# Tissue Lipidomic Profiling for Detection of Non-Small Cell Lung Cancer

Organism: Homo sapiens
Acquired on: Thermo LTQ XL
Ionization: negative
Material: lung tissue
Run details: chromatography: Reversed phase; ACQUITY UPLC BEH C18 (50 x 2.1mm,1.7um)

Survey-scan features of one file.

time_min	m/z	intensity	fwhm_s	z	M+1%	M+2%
4.95	146.024	7.3e5	31	-	-	-
4.95	252.017	6.3e5	25	-	-	-
4.95	214.633	6.3e5	6	-	-	-
4.95	296.007	6.3e5	23	-	-	-
4.95	307.068	5.2e5	14	-	-	-
4.95	337.206	3.1e5	18	-	-	-
4.95	133.013	3.1e5	14	-	-	-
4.98	111.007	1.0e6	10	-	-	-
4.98	265.057	5.4e5	10	-	-	-
5.02	765.578	4.4e5	8	1	51	-
5.02	294.180	1.2e5	8	-	-	-
5.02	473.283	1.0e5	34	-	-	-
5.05	894.548	5.0e5	8	1	64	19
5.05	951.522	3.2e5	10	1	59	-
5.05	163.025	1.0e5	55	-	-	-
5.05	791.593	7.9e4	12	-	-	-
5.08	693.472	8.3e5	10	-	-	-
5.08	759.566	2.3e5	10	1	46	-
5.08	816.533	2.2e5	8	1	53	53
5.08	566.480	1.7e5	8	-	-	-
5.08	747.567	7.7e4	10	1	42	-
5.12	732.484	4.5e5	27	1	49	-
5.12	109.039	1.2e5	37	-	-	-
5.12	870.587	1.1e5	8	-	-	-
5.12	724.911	8.5e4	41	-	-	-
5.12	254.014	7.7e4	32	-	-	-
5.15	712.493	1.1e6	10	1	38	12
5.15	812.547	1.1e6	10	1	49	16
5.15	876.577	8.6e5	10	-	-	-
5.15	1104.626	2.2e5	6	1	42	-
5.15	1153.722	1.5e5	8	-	-	-
5.15	830.496	1.4e5	10	1	55	-
5.15	944.590	1.2e5	8	-	-	-
5.15	130.040	1.1e5	39	-	-	-
5.15	135.019	8.3e4	30	-	-	-
5.19	1061.604	5.2e5	10	1	62	23
5.19	788.522	2.9e5	8	-	-	-
5.19	901.567	2.9e5	10	1	46	-
5.19	596.490	2.7e5	8	1	47	-
5.19	613.481	2.4e5	8	-	-	-
5.19	901.507	2.3e5	10	1	54	-
5.19	586.461	2.1e5	8	-	-	-
5.19	790.503	2.0e5	10	1	58	-
5.19	723.498	1.6e5	10	-	-	-
5.19	1175.637	1.6e5	8	1	47	-
5.19	680.488	8.7e4	6	-	-	-
5.22	736.493	9.3e5	10	1	48	-
5.22	1111.621	7.0e5	8	1	64	-
5.22	293.176	5.0e5	39	-	-	-
5.22	664.478	3.0e5	8	1	43	-
5.22	951.583	2.7e5	8	1	56	-
5.22	784.551	2.4e5	12	-	-	-
5.22	838.562	2.0e5	10	1	63	-
5.22	837.491	9.1e4	8	-	-	-
5.25	867.541	2.2e5	10	1	76	35
5.25	831.550	9.7e4	8	-	-	-
5.25	133.040	9.0e4	34	-	-	-
5.25	648.915	8.0e4	32	-	-	-
5.29	224.803	3.1e5	26	-	-	-
5.29	927.523	2.9e5	12	1	43	20
5.29	810.565	2.6e5	14	1	49	-
5.29	1173.763	2.5e5	8	1	78	-
5.29	226.801	2.2e5	22	-	-	-
5.29	1137.636	2.1e5	10	1	84	-
5.29	866.592	1.5e5	10	1	74	-
5.29	119.024	1.4e5	34	-	-	-
5.29	895.534	1.3e5	10	1	63	-
5.29	532.926	1.2e5	37	-	-	-
5.29	977.597	1.1e5	8	1	59	-
5.29	316.739	1.1e5	10	-	-	-
5.29	144.056	9.5e4	34	-	-	-
5.29	236.105	8.7e4	24	-	-	-
5.29	859.448	8.4e4	8	-	-	-
5.32	367.265	1.2e5	28	-	-	-
5.32	191.107	1.2e5	37	-	-	-
5.32	780.481	1.2e5	16	1	68	-
5.32	163.907	9.8e4	32	-	-	-
5.35	834.567	7.9e5	10	1	51	-
5.35	132.867	5.4e5	12	-	-	-
5.35	249.978	1.7e5	8	-	-	-
5.35	136.862	1.5e5	26	-	-	-
5.35	922.613	1.3e5	16	1	42	-
5.35	235.926	1.2e5	10	-	-	-
5.35	140.024	8.6e4	75	-	-	-
5.38	370.141	4.6e5	22	-	-	-
5.38	820.514	3.7e5	14	-	-	-
5.38	694.483	3.4e5	10	1	29	-
5.38	372.140	2.5e5	18	1	16	-
5.38	766.540	1.2e5	16	-	-	-
5.42	146.024	6.4e5	20	-	-	-
5.42	918.549	5.6e5	10	1	61	10
5.42	341.125	2.8e5	25	1	17	-
5.42	840.533	2.7e5	10	1	45	31
5.42	920.592	2.4e5	8	-	-	-
5.42	892.609	2.3e5	8	1	38	-
5.42	248.960	2.2e5	14	-	-	-
5.42	1175.778	2.1e5	8	1	73	-
5.42	1080.625	1.5e5	12	1	60	-
5.42	867.548	1.4e5	14	1	57	-
5.42	225.013	1.3e5	14	-	-	-
